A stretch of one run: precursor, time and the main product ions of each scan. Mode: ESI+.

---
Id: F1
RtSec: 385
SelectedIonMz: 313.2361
mass: [99.0824, 105.0706, 109.1021, 171.0978, 213.1143, 217.1529, 233.2217, 235.2085, 251.1510, 279.2332, 293.2091, 295.2288, 296.2611, 313.2347]
relInt: [10, 11, 18, 12, 11, 12, 12, 13, 13, 14, 15, 17, 14, 100]

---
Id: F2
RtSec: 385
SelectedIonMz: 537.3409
mass: [153.0912, 161.1003, 171.1017, 173.1296, 197.0776, 227.1276, 245.1375, 275.2009, 287.1520, 519.3334, 534.3721, 535.3063, 535.3553, 537.3388]
relInt: [23, 18, 34, 19, 17, 34, 29, 25, 19, 19, 27, 17, 19, 100]

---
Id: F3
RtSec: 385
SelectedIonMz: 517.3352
mass: [125.0972, 133.0837, 172.1097, 245.1372, 263.2369, 311.2560, 343.2470, 344.2498, 357.2295, 371.2393, 373.2258, 499.3274, 515.2908, 515.3648]
relInt: [87, 43, 49, 49, 44, 42, 57, 42, 62, 44, 100, 86, 42, 88]

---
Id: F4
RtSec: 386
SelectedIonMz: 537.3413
mass: [93.0718, 125.0955, 143.1051, 153.0955, 177.1325, 209.1530, 245.1389, 275.1985, 501.3253, 503.3264, 519.3297, 521.3481, 535.3229, 537.3392]
relInt: [14, 15, 15, 18, 13, 24, 14, 22, 14, 12, 24, 13, 13, 100]

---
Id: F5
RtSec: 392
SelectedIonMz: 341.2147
mass: [91.0521, 95.0844, 109.0993, 135.1143, 139.0387, 175.1436, 199.1557, 213.0603, 277.2146, 301.1449, 321.2673, 323.2567, 339.2849, 341.2166]
relInt: [30, 30, 27, 34, 22, 22, 22, 33, 30, 45, 25, 22, 39, 100]

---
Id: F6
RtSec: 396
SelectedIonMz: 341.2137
mass: [91.0523, 99.1151, 217.0533, 233.2216, 245.2328, 263.2384, 299.1715, 301.1413, 302.1432, 303.1472, 306.2546, 307.2609, 326.2652, 341.2173]
relInt: [11, 5, 5, 6, 5, 6, 6, 100, 13, 6, 5, 7, 7, 14]

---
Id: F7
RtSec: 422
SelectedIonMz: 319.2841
mass: [87.0452, 89.0591, 98.1102, 133.0871, 151.0959, 189.1285, 206.1512, 213.2149, 223.1168, 259.1915, 289.1563, 289.2104, 299.2014, 319.2812]
relInt: [24, 35, 25, 41, 100, 24, 24, 25, 28, 28, 27, 23, 23, 58]

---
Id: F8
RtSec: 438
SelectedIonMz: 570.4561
mass: [89.0601, 117.0918, 133.0855, 155.1072, 177.1135, 265.1670, 273.1801, 308.1507, 371.2250, 553.4259, 559.3698, 560.3835, 568.3849, 570.4572]
relInt: [40, 28, 66, 27, 35, 26, 27, 28, 34, 32, 28, 27, 68, 100]

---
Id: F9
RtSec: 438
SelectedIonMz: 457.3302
mass: [133.0998, 135.1188, 153.0510, 173.1313, 177.1649, 276.2778, 298.2636, 305.2827, 339.2639, 421.3459, 441.3330, 455.2725, 455.3347, 457.3270]
relInt: [31, 39, 40, 31, 31, 45, 30, 33, 35, 33, 41, 39, 74, 100]

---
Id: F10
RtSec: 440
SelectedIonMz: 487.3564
mass: [135.1180, 151.1100, 153.0905, 173.1347, 245.1473, 280.2238, 357.2375, 407.3323, 439.3247, 453.3334, 469.3274, 485.3264, 485.3636, 487.3586]
relInt: [8, 8, 8, 8, 8, 7, 7, 6, 8, 8, 18, 16, 19, 100]

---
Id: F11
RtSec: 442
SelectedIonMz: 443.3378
mass: [121.1016, 151.1545, 173.0947, 191.1080, 247.2123, 279.2430, 407.3326, 423.3568, 425.3369, 427.3575, 441.2921, 441.3230, 441.3575, 443.3370]
relInt: [10, 9, 28, 17, 9, 9, 12, 13, 16, 13, 11, 13, 11, 100]

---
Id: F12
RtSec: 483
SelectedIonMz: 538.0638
mass: [89.0913, 133.1323, 151.1957, 166.1462, 177.1755, 188.1679, 210.1897, 417.3870, 527.5636, 529.5471, 530.0485, 530.5443, 535.5538, 538.0637]
relInt: [38, 54, 27, 25, 54, 38, 34, 46, 32, 100, 35, 24, 41, 95]

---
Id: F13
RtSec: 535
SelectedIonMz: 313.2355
mass: [159.1246, 160.0757, 187.1136, 214.1487, 221.1023, 224.1130, 227.0841, 233.1337, 254.1019, 266.1643, 293.1765, 295.1952, 301.0995, 313.2349]
relInt: [5, 3, 4, 5, 4, 4, 3, 4, 5, 5, 5, 4, 5, 100]

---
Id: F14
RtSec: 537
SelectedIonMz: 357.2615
mass: [107.0731, 108.0731, 135.1185, 136.0078, 150.1091, 155.1068, 229.1229, 282.2277, 311.1624, 319.1811, 338.1554, 338.3357, 355.2842, 357.2618]
relInt: [5, 3, 4, 3, 3, 3, 2, 3, 3, 2, 3, 3, 11, 100]

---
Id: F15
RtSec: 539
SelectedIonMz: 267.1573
mass: [85.1050, 87.0435, 101.0592, 147.1185, 172.0952, 186.1125, 195.1166, 209.0849, 226.1385, 232.1422, 249.1406, 251.1574, 265.1387, 267.1559]
relInt: [6, 4, 4, 5, 7, 17, 6, 4, 4, 4, 6, 9, 4, 100]

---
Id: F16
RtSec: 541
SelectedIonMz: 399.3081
mass: [160.9876, 162.1373, 165.1689, 181.1277, 195.0665, 226.0786, 239.1828, 254.1012, 259.0573, 267.2162, 284.2687, 330.2217, 380.2360, 399.3083]
relInt: [6, 5, 5, 6, 5, 5, 5, 5, 5, 5, 6, 5, 5, 100]

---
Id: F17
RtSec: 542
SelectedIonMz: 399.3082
mass: [83.0758, 102.1022, 133.0836, 163.1463, 170.1213, 175.1496, 205.1905, 228.1157, 352.3544, 353.1758, 379.2517, 397.3339, 397.3864, 399.3092]
relInt: [4, 4, 4, 5, 4, 4, 4, 4, 4, 4, 5, 6, 6, 100]

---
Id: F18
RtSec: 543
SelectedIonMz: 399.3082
mass: [93.0724, 95.0875, 101.0783, 109.0965, 121.1006, 125.1285, 133.0997, 143.0903, 175.1443, 199.0769, 255.1204, 379.3137, 397.3804, 399.3093]
relInt: [5, 5, 6, 5, 6, 6, 5, 5, 5, 5, 5, 5, 10, 100]

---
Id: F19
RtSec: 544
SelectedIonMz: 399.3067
mass: [136.1213, 147.1135, 161.1353, 175.1438, 189.0575, 199.0735, 203.1820, 251.1792, 287.2719, 295.1984, 339.2345, 397.2838, 397.3817, 399.3083]
relInt: [3, 4, 3, 3, 3, 4, 4, 3, 5, 4, 3, 3, 11, 100]

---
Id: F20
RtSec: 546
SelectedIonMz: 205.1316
mass: [87.0452, 101.0578, 102.0600, 130.0870, 131.0844, 163.0943, 169.0830, 178.1230, 179.9869, 187.0781, 187.0999, 196.1257, 205.1302]
relInt: [38, 30, 20, 48, 21, 16, 22, 58, 31, 20, 25, 34, 100]

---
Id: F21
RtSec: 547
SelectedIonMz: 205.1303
mass: [87.0439, 101.0647, 106.0633, 116.0674, 123.0826, 126.0867, 130.0870, 131.0927, 158.0772, 160.0782, 165.1101, 175.0497, 179.1239, 205.1301]
relInt: [26, 27, 24, 30, 29, 18, 23, 30, 21, 22, 18, 34, 19, 100]

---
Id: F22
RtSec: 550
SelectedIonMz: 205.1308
mass: [101.0642, 137.0692, 142.9928, 145.9631, 158.0821, 163.1006, 163.9293, 179.1184, 187.0482, 187.1161, 190.0921, 203.1253, 205.1308]
relInt: [13, 12, 11, 10, 12, 9, 9, 19, 11, 12, 13, 18, 100]

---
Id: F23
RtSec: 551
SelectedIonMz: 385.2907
mass: [108.0896, 123.0534, 139.1064, 179.1317, 217.0824, 237.2218, 247.0122, 300.2719, 303.2973, 366.3772, 383.2126, 383.2670, 383.3160, 385.2913]
relInt: [9, 6, 8, 7, 7, 6, 6, 8, 7, 10, 7, 7, 8, 100]

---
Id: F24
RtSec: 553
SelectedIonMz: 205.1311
mass: [95.0816, 100.0734, 101.0591, 117.9577, 164.0592, 176.1138, 178.1189, 179.1131, 186.1032, 190.1415, 205.1340]
relInt: [9, 14, 13, 8, 12, 13, 12, 7, 10, 7, 100]

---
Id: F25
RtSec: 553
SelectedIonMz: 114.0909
mass: [113.1068, 113.1138, 114.0907, 114.1456]
relInt: [12, 14, 100, 2]

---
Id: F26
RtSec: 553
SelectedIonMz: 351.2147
mass: [89.0565, 98.9825, 110.1101, 111.1116, 117.0934, 122.0344, 167.0829, 171.1185, 251.1224, 334.7746, 335.2809, 335.6519, 349.1975, 351.2122]
relInt: [11, 12, 10, 12, 12, 10, 11, 10, 10, 14, 40, 12, 47, 100]

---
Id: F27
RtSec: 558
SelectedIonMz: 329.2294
mass: [125.0839, 160.1031, 162.9989, 178.1404, 237.0502, 240.2720, 251.1410, 276.1284, 287.1851, 291.1541, 311.1935, 327.2213, 327.2484, 329.2281]
relInt: [11, 10, 9, 13, 8, 10, 8, 8, 9, 9, 8, 10, 13, 100]

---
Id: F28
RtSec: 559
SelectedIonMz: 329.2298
mass: [91.0618, 115.9560, 137.0321, 163.1489, 194.1706, 206.0714, 235.1626, 235.8979, 245.8793, 263.8824, 291.1951, 327.2128, 327.2527, 329.2306]
relInt: [16, 11, 10, 11, 15, 14, 10, 11, 11, 10, 12, 13, 26, 100]

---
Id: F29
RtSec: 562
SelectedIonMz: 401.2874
mass: [173.1319, 283.2402, 300.1753, 335.2329, 363.2784, 383.3587, 399.2064, 399.3082, 401.2873]
relInt: [4, 4, 4, 4, 4, 4, 7, 100, 59]

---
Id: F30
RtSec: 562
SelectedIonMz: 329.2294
mass: [124.0876, 145.0996, 147.1158, 163.1081, 187.0834, 207.1314, 215.0658, 268.1233, 271.2019, 291.1372, 295.1948, 327.1683, 327.3834, 329.2302]
relInt: [9, 7, 7, 8, 9, 8, 8, 9, 10, 7, 8, 7, 8, 100]

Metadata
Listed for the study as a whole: Homo sapiens, environmental samples
Acquired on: maXis
Preparation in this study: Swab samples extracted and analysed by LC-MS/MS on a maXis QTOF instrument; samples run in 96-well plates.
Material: house wall surface
Study: Amazon skin and environmental samples
